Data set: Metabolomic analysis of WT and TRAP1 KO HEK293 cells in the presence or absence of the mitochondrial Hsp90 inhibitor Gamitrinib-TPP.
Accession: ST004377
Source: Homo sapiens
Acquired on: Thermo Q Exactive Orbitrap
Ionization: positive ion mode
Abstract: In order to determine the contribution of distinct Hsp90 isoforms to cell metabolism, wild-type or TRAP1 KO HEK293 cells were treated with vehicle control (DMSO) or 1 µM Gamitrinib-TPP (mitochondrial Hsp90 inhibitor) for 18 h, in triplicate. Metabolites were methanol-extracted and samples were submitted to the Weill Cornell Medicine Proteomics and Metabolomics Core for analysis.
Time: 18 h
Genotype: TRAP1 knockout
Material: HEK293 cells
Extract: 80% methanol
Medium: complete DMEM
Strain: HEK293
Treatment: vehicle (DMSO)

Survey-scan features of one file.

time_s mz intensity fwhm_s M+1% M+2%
411 178.086 4.6e5 17 10 -
417 144.102 3.2e5 17 9 -
419 81.045 1.2e6 17 - -
420 104.071 2.8e5 55 - -
421 262.165 5.9e5 15 - -
424 125.071 6.2e5 47 - -
424 397.111 3.1e5 13 20 -
424 207.113 2.9e5 14 13 -
425 166.086 4.5e7 14 10 -
425 120.081 3.0e6 14 7 -
425 210.050 2.0e6 15 10 -
429 86.096 1.5e6 5 - -
431 83.060 1.9e6 6 - -
431 104.071 3.8e5 11 6 -
436 86.096 4.1e6 14 - -
437 132.102 7.5e7 15 0 -
437 133.105 5.1e6 15 3 1
437 81.045 1.3e6 10 - -
437 130.086 3.3e5 19 8 15
439 86.096 3.7e6 6 - -
439 124.087 9.6e5 7 - -
440 204.123 2.6e7 14 10 1
440 242.099 4.1e6 11 9 1
440 173.128 6.0e5 14 8 -
440 291.070 3.9e5 12 13 -
440 123.055 3.1e5 15 - -
440 226.105 2.9e5 14 12 -
441 220.118 6.7e6 15 10 1
442 186.112 4.0e5 16 12 -
444 264.081 6.5e5 14 11 -
444 176.139 6.3e5 18 7 -
444 137.046 4.1e5 20 8 -
445 140.068 2.7e6 10 6 1
445 156.042 4.7e5 13 5 7
446 118.086 2.8e7 18 0 -
447 83.060 2.1e6 10 - -
447 119.090 1.6e6 18 2 -
452 130.159 4.9e5 75 - -
454 81.045 1.2e6 30 - -
454 218.139 7.6e5 5 - -
454 104.992 7.5e5 203 - -
454 95.060 4.3e5 250 - -
455 198.087 1.1e6 11 8 -
455 104.070 3.8e5 24 - -
457 134.106 2.9e5 15 8 -
459 86.096 4.1e6 9 6 -
459 176.066 1.3e6 15 7 -
459 132.107 5.1e5 15 - -
459 132.098 3.2e5 8 - -
460 165.051 6.4e5 90 - -
460 132.097 4.3e5 13 - -
461 86.096 4.1e6 15 6 -
461 132.106 4.5e5 15 - -
461 171.076 4.2e5 14 11 -
464 162.076 5.4e5 14 6 -
472 328.139 3.4e5 13 - -
476 81.045 1.1e6 72 - -
476 178.086 4.5e5 14 12 -
480 249.061 4.2e5 17 12 -
481 205.097 3.7e6 17 12 1
481 188.071 1.9e6 16 12 -
483 83.060 1.4e6 6 - -
483 294.154 6.2e5 17 14 2
485 150.058 1.5e7 13 0 5
485 133.032 1.9e6 13 5 4
485 151.062 8.5e5 13 6 5
485 194.022 6.0e5 15 4 4
485 141.066 5.8e5 13 6 -
485 104.053 2.9e5 13 4 5
490 135.003 5.4e5 18 3 -
503 128.953 9.4e5 53 - -
503 222.005 3.7e5 55 7 -
512 162.050 4.8e5 11 6 -
512 70.065 4.3e5 5 - -
516 118.086 2.1e7 14 0 -
516 119.089 1.3e6 16 2 -
516 72.081 1.1e6 15 6 -
516 116.065 3.3e5 15 - -
518 160.034 1.1e6 15 5 -
520 116.071 6.7e7 15 0 -
520 117.074 3.7e6 15 2 -
520 83.060 1.3e6 46 - -
520 70.065 8.8e5 7 6 -
520 132.102 6.8e5 29 - -
521 325.038 9.6e5 16 11 2
521 215.040 3.3e5 18 11 -
522 116.066 4.9e5 12 - -
522 116.067 3.6e5 15 - -
523 170.092 1.9e6 18 - -
523 303.056 5.0e5 14 12 -
525 174.014 1.2e6 18 5 -
525 124.087 8.7e5 23 - -
525 141.066 3.9e5 15 6 -
528 125.071 4.9e5 18 - -
530 104.071 4.4e5 84 - -
541 222.005 3.2e5 56 - -
543 206.077 3.5e5 41 - -
548 162.112 7.5e7 16 7 1
548 181.028 2.0e6 170 7 -
548 222.055 1.0e6 43 9 -
548 192.024 7.7e5 15 6 -
548 165.051 7.1e5 114 - -
548 184.094 5.6e5 16 9 -
548 104.071 3.5e5 11 - -
548 163.110 2.9e5 14 - -
550 83.060 2.0e6 24 - -
550 130.159 5.1e5 9 - -
550 241.049 3.9e5 115 - -
551 182.081 1.3e7 16 10 -
551 160.133 3.5e6 14 8 2
551 136.076 1.5e6 16 9 -
551 165.054 1.3e6 16 11 8
551 162.118 3.8e5 15 - -
553 146.118 1.1e7 15 0 -
553 147.121 9.1e5 13 3 -
554 226.045 1.2e6 18 11 -
555 144.102 6.8e5 15 8 -
556 81.045 9.7e5 54 - -
556 139.050 6.8e5 14 6 -
556 146.165 5.4e5 164 8 -
558 132.102 5.7e5 49 - -
571 104.107 2.3e6 7 - -
571 170.092 7.5e5 15 - -
572 122.081 8.7e5 24 8 -
574 128.953 1.1e6 53 2 -
581 104.107 4.8e6 21 0 -
581 205.068 3.7e5 21 8 -
589 104.071 1.2e6 19 5 -
592 166.053 1.4e6 13 5 4
592 188.035 9.8e5 12 5 5
595 234.077 9.5e5 25 7 4
595 125.071 5.0e5 48 - -
596 83.060 1.2e6 30 - -
597 203.053 1.5e6 18 6 2
598 105.042 1.2e6 255 - -
598 133.074 8.2e5 4 - -
598 244.079 4.4e5 19 9 -
599 132.067 2.1e6 15 - -
601 114.091 1.8e6 155 - -
602 81.045 9.4e5 20 - -
604 90.055 9.5e5 7 - -
606 129.066 1.2e6 5 - -
606 176.041 9.1e5 17 5 -
606 120.066 6.6e5 5 - -
606 132.069 6.5e5 14 - -
607 133.074 3.6e6 8 - -
608 132.071 2.5e6 11 - -
608 83.060 1.9e6 19 - -
609 177.075 6.5e5 18 - -
609 307.110 3.2e5 14 - -
610 195.085 3.0e5 15 - -
611 263.146 1.9e7 14 9 1
611 280.092 4.8e6 12 8 1
611 133.074 4.4e6 5 5 -
611 285.128 4.1e6 12 8 -
611 258.110 3.8e6 15 8 2
611 90.055 3.2e6 6 - -
611 416.197 8.6e5 9 14 -
611 296.066 5.3e5 12 - -
611 411.161 4.5e5 11 17 -
611 264.143 3.2e5 14 - -
611 249.156 3.1e5 17 - -
613 132.077 4.0e8 21 5 -
613 154.059 3.1e7 17 4 -
613 136.048 8.1e6 17 5 -
613 170.032 5.1e6 17 5 8
613 156.077 3.0e6 5 - -
613 114.091 2.4e6 14 - -
613 155.056 3.5e5 18 - -
614 130.159 5.8e5 587 - -
614 168.077 3.7e5 20 - -
615 133.074 4.4e6 8 - -
615 118.086 1.0e6 18 - -
615 295.098 2.8e5 12 - -
617 132.072 2.8e6 9 - -
617 132.072 1.9e6 10 - -
617 132.083 1.5e6 20 - -
617 74.060 8.7e5 9 - -
617 114.066 4.8e5 24 - -
617 260.135 2.9e5 13 - -
619 120.065 2.2e7 16 4 -
619 83.060 2.0e6 18 - -
619 102.055 1.4e6 16 6 -
620 114.091 2.1e6 15 - -
620 391.101 1.0e6 11 17 -
620 305.069 3.2e5 11 9 -
620 390.105 3.0e5 10 - -
621 90.055 7.5e6 10 4 1
621 164.029 1.7e6 13 5 -
621 203.052 9.2e5 11 4 -
621 200.041 4.0e5 13 - -
621 269.039 3.3e5 10 - -
621 156.069 2.8e5 12 - -
621 158.165 2.7e5 107 - -
622 129.066 1.4e7 13 5 1
622 178.059 8.0e6 10 7 -
622 81.045 9.9e5 63 - -
622 157.074 6.5e5 6 - -
622 194.033 5.9e5 11 - -
622 126.022 3.9e5 4 - -
623 90.055 7.4e6 10 4 1
623 247.057 4.3e5 11 - -
625 110.071 1.4e6 18 6 -
626 156.077 6.8e7 16 7 -
626 133.080 3.8e6 5 - -
626 110.027 2.1e6 6 - -
626 169.986 8.7e5 5 - -
627 147.076 5.2e5 4 - -
628 156.071 4.3e5 12 - -
634 265.111 2.9e6 37 12 5
634 146.092 1.1e6 15 - -
634 84.044 6.9e5 4 - -
636 167.048 2.8e6 14 - -
636 114.091 2.1e6 7 - -
636 304.100 1.3e6 18 13 -
636 398.033 7.4e5 14 - -
636 349.117 3.5e5 7 - -
636 229.118 3.5e5 25 12 -
636 235.041 3.3e5 13 - -
636 274.090 3.1e5 11 - -
637 126.022 3.8e7 15 - -
637 282.118 9.6e6 9 10 2
637 110.027 5.6e6 12 2 4
637 148.004 2.1e6 20 3 -
637 128.018 1.8e6 15 3 -
637 251.036 1.7e6 12 3 10
637 523.048 7.9e5 11 16 19
637 773.076 5.1e5 11 25 24
637 365.105 4.8e5 19 17 -
637 264.108 4.6e5 7 - -
637 316.982 3.5e5 25 - -
637 545.030 3.3e5 13 12 -
637 127.021 3.0e5 15 - -
637 128.026 2.9e5 12 - -
638 252.107 1.8e6 9 11 -
638 143.049 1.6e6 13 - -
638 147.089 4.2e5 21 - -
638 234.097 3.5e5 8 - -
638 360.149 3.0e5 7 - -
638 213.098 2.9e5 8 - -
639 114.091 2.2e6 11 - -
639 380.112 7.1e5 12 - -
639 180.086 3.4e5 9 - -
639 795.059 3.2e5 12 - -
639 126.027 3.0e5 12 - -
639 785.077 3.0e5 9 - -
640 147.071 4.6e6 19 - -
640 127.025 9.5e5 14 - -
640 338.049 7.9e5 15 - -
640 130.041 5.8e5 5 - -
640 420.015 5.2e5 19 - -
640 251.123 4.8e5 12 - -
641 713.066 3.4e6 15 12 83
641 711.069 2.7e6 16 12 -
641 147.067 1.5e6 15 - -
641 717.060 1.5e6 15 11 43
641 185.960 3.9e5 22 - -
641 444.056 3.7e5 13 - -
641 707.075 3.5e5 15 - -
641 342.044 3.4e5 15 - -
641 177.043 3.1e5 19 - -
641 553.059 3.0e5 5 - -
641 441.997 2.8e5 20 - -
643 147.084 2.6e6 19 12 -
643 130.056 1.1e6 19 - -
643 147.063 6.9e5 14 - -
643 147.059 4.1e5 9 - -
643 150.084 3.9e5 18 - -
643 522.120 3.5e5 8 - -
643 179.041 3.0e5 15 - -
643 448.050 2.9e5 15 - -
644 709.072 1.6e6 16 - -
644 340.047 7.2e5 16 - -
644 336.053 4.5e5 15 - -
644 419.087 3.7e5 9 - -
644 446.053 3.6e5 15 - -
644 544.102 3.3e5 9 - -
645 147.076 8.1e8 19 6 1
645 130.050 3.2e8 19 5 1
645 171.076 2.1e7 20 8 -
645 293.145 1.6e6 12 12 -
645 441.069 6.1e5 8 - -
646 84.044 6.9e6 18 5 -
646 148.073 6.1e6 19 5 -
646 225.054 1.3e6 16 - -
646 131.047 1.2e6 18 - -
646 565.156 2.9e5 5 - -
647 147.081 4.5e6 16 7 17
647 114.091 2.5e6 12 - -
647 83.060 2.1e6 14 - -
647 130.054 2.0e6 16 - -
647 169.986 1.6e6 27 - -
647 86.096 1.0e6 15 - -
647 361.182 3.8e5 14 - -
648 90.055 5.3e6 12 - -
648 101.071 4.1e6 19 4 -
648 130.045 2.3e6 11 - -
648 315.127 1.9e6 9 - -
648 152.031 1.3e6 12 - -
648 316.055 1.1e6 9 - -
648 133.061 6.6e5 4 - -
648 338.037 5.7e5 9 - -
648 506.088 3.6e5 7 - -
650 169.058 3.5e7 13 6 -
650 185.032 5.4e6 14 7 9
650 151.047 1.8e6 12 6 -
650 207.014 6.7e5 12 - -
650 131.055 4.4e5 15 - -
650 178.059 3.9e5 20 - -
650 132.057 3.2e5 19 - -
651 191.040 3.9e6 13 5 -
651 147.086 1.3e6 14 - -
651 337.109 9.5e5 8 - -
651 359.091 8.4e5 9 17 -
651 130.058 5.4e5 16 - -
652 130.046 1.1e6 7 - -
652 527.142 2.9e5 8 - -
653 170.058 8.2e6 11 4 -
653 212.095 3.8e6 27 - -
653 104.071 2.0e6 12 - -
653 124.087 1.0e6 116 - -
653 234.077 3.8e5 17 - -
653 248.999 2.9e5 10 - -
654 76.039 3.7e6 5 4 -
654 114.091 2.3e6 6 - -
654 248.035 9.5e5 11 - -
654 291.118 8.4e5 13 14 -
654 273.108 4.1e5 14 - -
655 318.129 1.5e6 13 16 -
655 80.948 4.2e5 10 - -
655 86.060 3.0e5 16 - -
657 309.129 1.6e7 21 12 2
657 133.061 8.8e6 7 4 1
657 76.039 6.4e6 7 2 -
657 155.043 2.3e6 7 5 -
657 177.025 1.2e6 8 7 -
657 284.080 7.7e5 17 10 3
657 125.071 7.5e5 69 8 11
657 117.066 5.5e5 8 - -
657 192.039 2.9e5 11 - -
658 118.086 3.1e6 19 6 -
659 123.055 4.6e5 357 - -
660 686.098 6.5e5 15 27 -
664 664.116 2.9e6 14 25 6
665 331.111 7.7e6 12 12 2
665 347.085 1.0e6 12 12 6
665 353.093 3.7e5 15 12 -
666 132.077 1.1e6 15 - -
666 320.218 3.5e5 19 13 -
666 230.186 2.9e5 16 13 -
666 320.091 2.8e5 13 14 -
669 227.114 8.0e5 15 10 -
670 106.050 3.0e6 8 4 1
671 272.080 4.7e5 14 9 5
671 216.063 2.8e5 15 6 -
673 150.014 7.2e5 11 3 -
674 365.105 2.9e5 14 15 -
675 260.074 2.5e6 10 9 2
675 198.085 6.8e5 10 6 -
678 238.092 1.0e6 14 8 -
678 290.085 3.2e5 9 10 -
678 352.055 3.0e5 10 10 -
679 176.103 2.8e6 12 7 1
679 159.076 7.5e5 11 8 -
679 268.102 4.5e5 13 10 -
679 348.070 3.2e5 13 10 -
680 330.073 2.1e6 25 12 2
680 83.060 1.9e6 19 - -
686 308.091 3.8e7 15 11 4
686 427.106 3.7e6 15 14 -
686 491.157 2.8e6 14 17 4
686 513.139 1.6e6 19 18 -
686 184.061 7.1e5 18 - -
686 179.049 3.6e5 14 - -
686 696.204 3.4e5 12 24 -
688 367.139 5.7e7 14 11 2
688 185.076 1.5e7 24 - -
688 184.064 1.9e6 11 - -
688 125.000 6.0e5 12 - -
688 395.161 5.1e5 19 18 -
688 184.060 4.2e5 8 - -
688 550.205 3.7e5 9 - -
688 615.175 3.6e5 14 23 -
689 184.091 3.1e5 8 - -
690 83.060 2.3e6 19 - -
690 185.071 9.9e5 17 - -
691 184.073 2.8e8 24 - -
691 428.179 4.2e5 12 28 -
693 186.077 2.3e6 22 - -
693 184.065 1.9e6 22 - -
693 184.080 1.5e6 21 - -
693 102.055 1.5e6 6 8 -
693 339.108 1.2e6 18 10 -
693 156.042 1.1e6 21 - -
693 389.121 8.9e5 26 - -
693 184.084 8.2e5 21 - -
693 245.113 7.9e5 14 11 -
693 148.053 6.2e5 11 - -
695 184.082 2.3e6 24 - -
695 131.053 1.2e6 6 - -
